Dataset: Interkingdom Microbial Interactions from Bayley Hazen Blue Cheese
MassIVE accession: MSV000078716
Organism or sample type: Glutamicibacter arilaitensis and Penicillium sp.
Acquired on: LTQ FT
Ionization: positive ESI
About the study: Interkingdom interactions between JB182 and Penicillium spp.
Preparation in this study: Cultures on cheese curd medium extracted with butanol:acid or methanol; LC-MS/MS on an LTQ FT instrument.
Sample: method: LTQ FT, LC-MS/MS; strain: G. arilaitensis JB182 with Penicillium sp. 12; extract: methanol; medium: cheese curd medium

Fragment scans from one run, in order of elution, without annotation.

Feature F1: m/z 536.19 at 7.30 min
mz: 281.1333 298.9819 311.2587 409.3614 415.9951 446.9113 450.9558 451.9792 464.3876 472.9784 473.8424 475.9967 499.9085 503.1415 504.4991 508.8128 517.6558 518.7615
height: 23 9 8 8 12 8 67 12 11 27 9 11 15 62 27 10 37 100

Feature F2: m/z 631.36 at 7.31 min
mz: 411.2029 467.0672 502.4654 517.8893 543.0832 545.8348 546.8813 564.0211 567.7916 568.8416 572.3063 587.2638 590.7930 594.2595 595.1791 599.3205 612.3290 613.4508
height: 17 18 21 18 28 68 86 20 58 43 18 38 21 37 25 27 56 100

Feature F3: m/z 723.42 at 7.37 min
mz: 537.2137 580.0326 609.3552 621.8883 622.8569 633.1785 637.8546 638.9643 652.4404 659.9449 665.2038 681.8544 686.9220 691.0767 693.4265 705.1917 706.1165 709.0912
height: 17 18 23 18 20 16 100 33 26 28 27 23 36 31 26 58 18 18

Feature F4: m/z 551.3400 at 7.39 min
mz: 287.2670 295.1871 371.1747 450.5280 460.9937 462.2679 465.9137 466.9909 487.8083 488.9507 507.0349 512.9680 514.9358 519.2004 520.0356 532.2684 533.1185 534.0051
height: 14 74 16 14 15 18 100 79 45 55 50 26 44 31 18 29 95 21

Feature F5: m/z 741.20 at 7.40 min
mz: 371.2706 393.4493 408.3348 485.9739 607.1528 639.7592 655.7862 656.8522 677.8916 683.4565 684.2200 691.4954 695.3231 697.2383 705.0409 711.2854 722.8750 723.8599
height: 10 10 10 9 11 11 100 32 34 26 17 10 14 10 40 11 62 28

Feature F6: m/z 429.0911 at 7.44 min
mz: 341.0904 342.0347 344.9839 358.0153 358.8448 359.8384 367.0000 371.1658 411.3389 412.3543
height: 67 100 5 7 27 31 4 5 4 4

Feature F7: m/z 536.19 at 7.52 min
mz: 281.0883 372.1215 450.9299 451.8792 472.0100 473.0135 478.9387 489.9546 491.0036 491.8975 493.0896 499.7664 500.5685 503.1851 504.3706 517.3729 518.2802 519.1427
height: 41 35 96 37 24 45 26 19 22 28 18 39 18 87 42 39 100 48

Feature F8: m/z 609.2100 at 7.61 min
mz: 283.2940 326.9461 523.2520 524.0294 525.0129 536.5686 545.5828 546.2211 547.0544 551.4237 560.9274 571.3434 572.9113 576.8184 577.8430 589.7729 590.6982 591.3597
height: 79 20 40 100 38 20 32 48 51 29 21 20 38 30 31 31 79 90

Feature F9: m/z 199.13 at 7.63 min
mz: 72.9169 81.0003 89.0221 91.0310 93.0366 94.9237 98.9447 108.9342 110.9425 118.9850 137.0191 138.9836 155.0571 157.1158 163.0526 166.9920 171.0037 181.0678
height: 100 6 5 8 6 13 6 93 21 25 31 10 11 9 9 6 15 20

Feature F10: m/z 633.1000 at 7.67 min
mz: 468.9800 487.2442 528.7290 547.0938 548.0095 549.0820 569.1196 570.0328 570.9668 587.2032 588.2087 596.3678 597.2367 600.9478 613.8261 614.6105 615.2664 616.0604
height: 37 23 29 66 100 57 46 90 28 30 41 57 73 51 43 68 38 48

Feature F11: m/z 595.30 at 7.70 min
mz: 432.1640 445.7200 449.4923 509.8361 510.9821 532.0065 533.0381 537.0186 549.5670 551.2859 554.5634 558.2004 559.0865 563.2035 574.0497 576.5580 577.4149 578.2959
height: 32 18 26 100 79 49 26 20 20 20 16 19 49 57 22 49 100 38

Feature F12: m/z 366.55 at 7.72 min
mz: 184.9309 185.9102 203.1419 204.1671 224.8334 280.9574 281.7676 302.1579 302.9984 305.9461 321.0612 322.0573 330.9851 335.2719 337.0393 348.3055 349.1818 357.1238
height: 30 31 83 27 27 27 100 30 44 23 28 28 32 71 39 69 62 60

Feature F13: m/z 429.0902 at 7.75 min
mz: 340.9386 341.9937 344.8819 358.7603 359.6952 371.2733 394.1011 412.1667
height: 58 100 9 26 30 5 5 6

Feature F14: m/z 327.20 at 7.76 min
mz: 133.0565 159.0848 177.0229 184.9327 198.9613 213.0690 215.1419 221.0809 227.1574 228.2052 229.0909 233.0154 239.1772 251.0618 271.0998 285.2337 299.1586 309.2059
height: 100 16 49 21 21 23 51 27 18 21 21 60 20 37 21 30 16 76

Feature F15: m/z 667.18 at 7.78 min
mz: 296.7710 503.5460 581.0831 581.8580 582.8497 603.8647 604.8221 609.1652 621.2894 622.5061 623.5247 630.7159 631.8743 634.3225 635.2675 648.1298 649.0979 650.0343
height: 18 21 30 100 55 47 27 28 30 23 21 45 20 18 41 48 34 26

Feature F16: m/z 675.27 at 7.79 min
mz: 588.7178 589.7797 590.8853 611.7999 612.9741 616.4656 617.3823 625.3093 630.0699 630.8805 631.8956 636.9716 638.6234 639.5141 642.9880 656.3486 657.2748 658.0812
height: 24 76 100 56 57 17 25 40 37 19 24 17 34 45 36 55 74 23

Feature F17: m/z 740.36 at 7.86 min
mz: 569.7129 575.9049 593.7747 639.0913 654.4159 655.0619 655.9918 676.8873 678.1850 682.3663 683.0570 694.1897 704.0513 708.6493 721.4711 722.2010 722.9844 731.9915
height: 15 32 14 14 59 100 32 44 16 19 24 13 32 30 18 35 25 21

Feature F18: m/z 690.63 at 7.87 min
mz: 357.3839 503.3873 572.1089 604.8725 605.8775 627.0924 628.3248 631.5739 632.7510 644.6145 645.6305 647.1576 654.0266 655.3862 659.5920 668.1462 672.1777 673.3817
height: 17 18 14 78 100 25 17 19 18 15 27 13 18 15 21 12 27 24

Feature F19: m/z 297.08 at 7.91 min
mz: 123.0553 138.9420 206.9001 207.9740 209.0841 211.0064 224.9429 225.8267 227.0102 240.9978 251.1772 261.0987 265.0740 267.0536 279.2873 281.0029
height: 5 5 25 14 75 10 10 5 35 6 6 6 9 5 14 100

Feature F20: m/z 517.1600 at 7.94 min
mz: 221.2621 238.9092 295.1402 323.2433 340.7429 355.1870 371.1105 398.4525 431.8792 432.9662 454.0345 463.9715 471.1461 474.6832 481.1042 485.1570 498.5472 499.2769
height: 30 17 27 55 16 38 17 22 100 26 35 22 29 30 44 36 53 73

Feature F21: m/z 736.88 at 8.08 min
mz: 457.1625 481.8331 572.9888 600.9214 618.8511 628.7895 637.6891 651.0416 651.9755 657.2612 674.2831 678.1222 692.1483 695.9606 700.2895 711.6908 718.1681 719.3712
height: 11 11 12 13 17 12 12 34 100 14 19 16 26 14 14 25 78 44

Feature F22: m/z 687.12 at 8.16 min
mz: 339.0584 459.1733 541.2460 585.8403 601.9030 607.0826 613.0442 620.4072 622.2133 624.0416 628.9287 641.2841 642.3878 650.9573 662.4401 664.9978 668.5109 669.2786
height: 17 8 11 15 100 8 11 12 19 15 12 17 11 27 13 9 31 51

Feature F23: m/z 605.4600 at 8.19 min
mz: 515.1018 517.0292 520.0074 520.9888 538.3032 541.9932 542.7455 558.8193 559.5995 568.3951 569.2430 569.8813 573.1320 574.3865 585.9314 587.3805 588.2455 595.6967
height: 20 28 74 98 20 100 48 20 28 35 34 19 57 21 33 65 35 18

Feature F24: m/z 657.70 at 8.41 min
mz: 514.5870 571.9648 572.8665 594.0176 595.0221 598.1564 600.0352 601.1482 611.9690 613.1075 614.2009 620.9769 626.0996 636.0264 637.4996 638.9512 639.9365 641.0543
height: 17 80 64 52 37 22 20 19 17 18 16 35 14 14 15 100 61 21

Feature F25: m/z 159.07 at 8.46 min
mz: 56.9577 60.8895 98.8981 102.8720 116.9007 130.9967
height: 24 5 100 11 53 13

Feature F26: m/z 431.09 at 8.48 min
mz: 295.3193 321.0128 341.0144 341.9778 343.1168 345.9286 358.7365 359.8873 360.8233 371.0670 373.3311 395.0028 399.0959 415.0471 421.8401
height: 4 7 31 41 100 5 9 14 46 6 7 5 5 4 7

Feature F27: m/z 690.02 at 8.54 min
mz: 385.1152 546.9885 576.3949 591.3619 604.7441 605.5518 616.0880 626.7925 627.9277 629.2814 631.9083 645.7045 648.8594 653.6920 658.4379 661.5950 671.3831 672.2785
height: 12 13 14 21 100 22 16 72 14 17 21 33 20 14 17 16 17 40

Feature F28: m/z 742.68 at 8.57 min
mz: 283.3235 311.2977 497.2459 595.5293 607.3906 641.0297 657.0219 657.9304 661.4526 684.2805 685.0157 690.9151 704.7904 705.9235 706.5695 710.5696 724.3259 725.2120
height: 31 60 24 37 27 29 100 79 23 43 29 23 23 36 27 33 95 48

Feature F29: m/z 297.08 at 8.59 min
mz: 110.9503 123.1359 138.9483 207.0493 207.9776 209.0100 210.0973 211.0132 224.8605 225.9895 226.9435 241.0682 264.9840 267.0609 278.7395 281.0117
height: 5 7 5 27 12 100 6 7 13 4 50 4 13 7 10 91

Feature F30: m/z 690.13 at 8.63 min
mz: 526.3518 543.2974 561.3909 604.5179 605.1377 605.8569 626.6818 627.4578 629.8650 631.6769 632.3927 644.5128 645.1593 646.2587 650.1646 653.9035 671.7012 673.1504
height: 34 43 27 99 63 22 44 24 27 54 23 46 32 20 37 100 94 27

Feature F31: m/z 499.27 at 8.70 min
mz: 261.2241 305.0986 373.0829 411.3885 413.8917 414.8520 435.7902 436.9405 454.9028 461.3153 462.6933 463.3183 464.3069 468.4842 471.2117 476.1204 481.0737 482.1638
height: 27 39 30 36 99 28 46 63 29 22 58 21 27 26 22 28 100 28

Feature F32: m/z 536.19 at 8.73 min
mz: 281.1848 372.1942 450.8669 451.8682 463.5144 472.8915 473.8225 477.6640 486.2123 490.2710 491.2994 503.3951 504.3625 507.0813 513.9242 517.7797 518.5328 519.2355
height: 33 39 99 22 17 100 23 19 19 28 21 74 26 23 22 55 89 64

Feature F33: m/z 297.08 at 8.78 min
mz: 95.0643 133.0681 207.1145 208.0375 209.0112 209.9494 210.9851 225.0129 225.9723 226.9019 251.0953 261.1306 265.2011 279.1800 281.1241
height: 4 8 21 18 73 4 11 11 8 54 5 7 11 25 100

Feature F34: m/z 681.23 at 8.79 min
mz: 323.2506 582.6455 595.0667 595.8578 596.8379 600.0056 613.7139 617.7247 634.2579 642.9899 644.2415 649.2700 651.2956 659.9493 661.4388 662.1801 663.1283 664.1433
height: 28 23 23 100 30 19 19 60 21 25 22 18 17 17 21 30 49 43

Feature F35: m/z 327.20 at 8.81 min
mz: 133.0807 177.0627 185.0269 199.0979 213.1031 214.9579 221.0519 227.0794 228.1887 229.0665 233.0752 239.2619 251.0741 271.1529 283.2296 285.2313 299.2358 309.0588
height: 100 40 27 40 37 83 36 32 31 32 79 19 42 22 24 50 25 88

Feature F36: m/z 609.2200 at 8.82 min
mz: 283.2731 295.2661 463.3107 509.0984 511.9640 523.8244 524.8840 541.3550 546.1309 550.9307 564.3019 565.0677 572.7592 577.2607 586.6940 590.1888 591.1884 592.1365
height: 35 19 36 19 18 74 48 16 40 20 27 22 27 28 22 31 100 20

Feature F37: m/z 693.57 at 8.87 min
mz: 283.2947 547.2289 591.6586 607.9328 609.0390 626.9362 629.6462 630.2965 631.1724 634.7086 643.9113 645.2637 648.2584 649.5441 657.4941 658.1316 675.2667 676.1204
height: 15 17 17 100 85 16 62 22 20 38 28 21 21 32 15 28 56 42

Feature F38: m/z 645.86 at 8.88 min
mz: 529.3014 544.4358 559.9353 561.0453 561.8047 581.9484 582.9510 587.2023 597.3292 601.3428 602.3912 609.2798 610.1682 613.1703 614.2023 622.2519 627.1840 628.1584
height: 23 21 92 95 27 53 68 53 25 60 26 47 38 29 36 23 70 100

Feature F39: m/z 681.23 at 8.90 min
mz: 532.9054 547.2327 579.6891 595.8832 596.5797 600.2429 617.6371 618.2875 618.9952 622.3380 635.0568 635.9604 636.9185 639.1150 649.2311 662.6365 663.6354 667.2740
height: 26 41 26 64 74 25 41 39 22 26 41 39 41 26 30 100 44 28

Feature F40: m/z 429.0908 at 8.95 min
mz: 341.0322 342.0247 344.8660 358.6932 359.8214 371.0820 412.1896
height: 63 100 7 29 33 5 6
